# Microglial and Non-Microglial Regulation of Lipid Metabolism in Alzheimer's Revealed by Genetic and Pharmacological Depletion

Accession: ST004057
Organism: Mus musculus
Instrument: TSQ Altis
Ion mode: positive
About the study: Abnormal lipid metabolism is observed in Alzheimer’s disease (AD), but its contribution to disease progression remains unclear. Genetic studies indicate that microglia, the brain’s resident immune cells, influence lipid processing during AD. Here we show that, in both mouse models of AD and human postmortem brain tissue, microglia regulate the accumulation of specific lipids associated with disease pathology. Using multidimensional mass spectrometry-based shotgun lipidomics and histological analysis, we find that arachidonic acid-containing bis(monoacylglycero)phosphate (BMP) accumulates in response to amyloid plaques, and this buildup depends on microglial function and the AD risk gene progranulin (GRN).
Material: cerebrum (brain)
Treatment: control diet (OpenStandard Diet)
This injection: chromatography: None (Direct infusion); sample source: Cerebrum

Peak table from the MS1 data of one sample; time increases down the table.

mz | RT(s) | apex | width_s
985.2 | 396 | 2.6e5 | 10
678.4 | 397 | 3.0e5 | 19
602.9 | 397 | 2.5e5 | 6
972.8 | 398 | 3.2e5 | 22
650.5 | 398 | 2.9e5 | 7
905.6 | 398 | 2.8e5 | 6
979.9 | 398 | 2.6e5 | 21
688.2 | 398 | 4.1e5 | 12
615.8 | 398 | 3.1e5 | 6
660.9 | 398 | 3.0e5 | 6
907.4 | 398 | 3.0e5 | 42
951.1 | 398 | 2.7e5 | 10
964.6 | 398 | 2.6e5 | 13
691.6 | 399 | 4.6e5 | 6
617.4 | 399 | 4.1e5 | 163
720.6 | 399 | 3.4e5 | 14
984.7 | 399 | 2.9e5 | 158
970.9 | 399 | 2.8e5 | 4
968.9 | 399 | 2.8e5 | 26
996.5 | 399 | 2.6e5 | 32
827.6 | 400 | 5.1e5 | 152
667.4 | 400 | 4.2e5 | 13
884.6 | 400 | 4.2e5 | 189
846.3 | 400 | 3.9e5 | 9
943.8 | 400 | 3.2e5 | 190
991.1 | 400 | 2.8e5 | 31
993.3 | 400 | 2.7e5 | 22
650.9 | 400 | 2.7e5 | 6
887.2 | 400 | 2.6e5 | 22
875.8 | 401 | 2.8e5 | 8
727.5 | 402 | 5.0e5 | 185
899.3 | 402 | 4.2e5 | 4
689.5 | 402 | 3.9e5 | 10
690.7 | 402 | 3.8e5 | 16
966.6 | 402 | 3.0e5 | 164
943.2 | 402 | 3.0e5 | 6
987.3 | 402 | 2.6e5 | 7
985.6 | 402 | 2.6e5 | 147
719.7 | 402 | 3.7e5 | 14
969.4 | 402 | 3.3e5 | 18
965.5 | 402 | 2.9e5 | 161
998.4 | 402 | 2.8e5 | 15
922.2 | 402 | 2.8e5 | 15
983.2 | 403 | 2.9e5 | 15
952.5 | 403 | 2.7e5 | 39
748.7 | 404 | 1.1e6 | 14
967.9 | 404 | 2.9e5 | 10
641.3 | 404 | 2.9e5 | 176
895.2 | 404 | 2.6e5 | 9
986.7 | 404 | 2.5e5 | 4
687.8 | 405 | 4.2e5 | 154
720.3 | 405 | 3.3e5 | 18
904.9 | 405 | 3.1e5 | 10
974.5 | 405 | 2.7e5 | 188
889.1 | 405 | 2.6e5 | 15
712.9 | 406 | 3.6e5 | 6
938.4 | 406 | 3.1e5 | 14
958.7 | 406 | 2.8e5 | 30
972.2 | 406 | 2.6e5 | 16
879.6 | 406 | 3.4e5 | 22
668.4 | 406 | 3.3e5 | 145
894.3 | 406 | 3.2e5 | 9
950.3 | 406 | 2.8e5 | 6
917.3 | 406 | 2.8e5 | 35
901.6 | 407 | 3.6e5 | 161
721.1 | 407 | 3.4e5 | 8
870.3 | 407 | 2.9e5 | 10
989.5 | 407 | 2.8e5 | 19
641.1 | 407 | 2.8e5 | 8
858.8 | 408 | 4.0e5 | 12
639.4 | 408 | 3.3e5 | 169
924.4 | 408 | 3.1e5 | 146
942.6 | 408 | 3.0e5 | 157
605.7 | 408 | 2.5e5 | 6
714.5 | 409 | 3.5e5 | 157
703.6 | 409 | 3.1e5 | 196
925.6 | 409 | 3.0e5 | 189
881.0 | 409 | 2.7e5 | 7
950.0 | 409 | 2.6e5 | 148
750.5 | 410 | 1.1e6 | 151
826.3 | 410 | 5.7e5 | 10
930.6 | 410 | 3.3e5 | 150
944.6 | 410 | 2.8e5 | 168
871.9 | 410 | 2.7e5 | 7
671.8 | 410 | 2.7e5 | 17
649.1 | 410 | 2.6e5 | 7
691.1 | 410 | 4.3e5 | 134
885.6 | 410 | 4.1e5 | 153
916.1 | 410 | 3.2e5 | 7
871.3 | 410 | 3.2e5 | 135
604.3 | 410 | 2.8e5 | 162
940.5 | 410 | 2.7e5 | 10
992.5 | 410 | 2.6e5 | 43
916.7 | 410 | 2.5e5 | 135
732.1 | 411 | 5.1e5 | 7
885.2 | 411 | 3.1e5 | 7
948.7 | 411 | 2.8e5 | 15
920.8 | 411 | 2.7e5 | 21
981.7 | 411 | 2.7e5 | 12
873.9 | 411 | 2.7e5 | 158
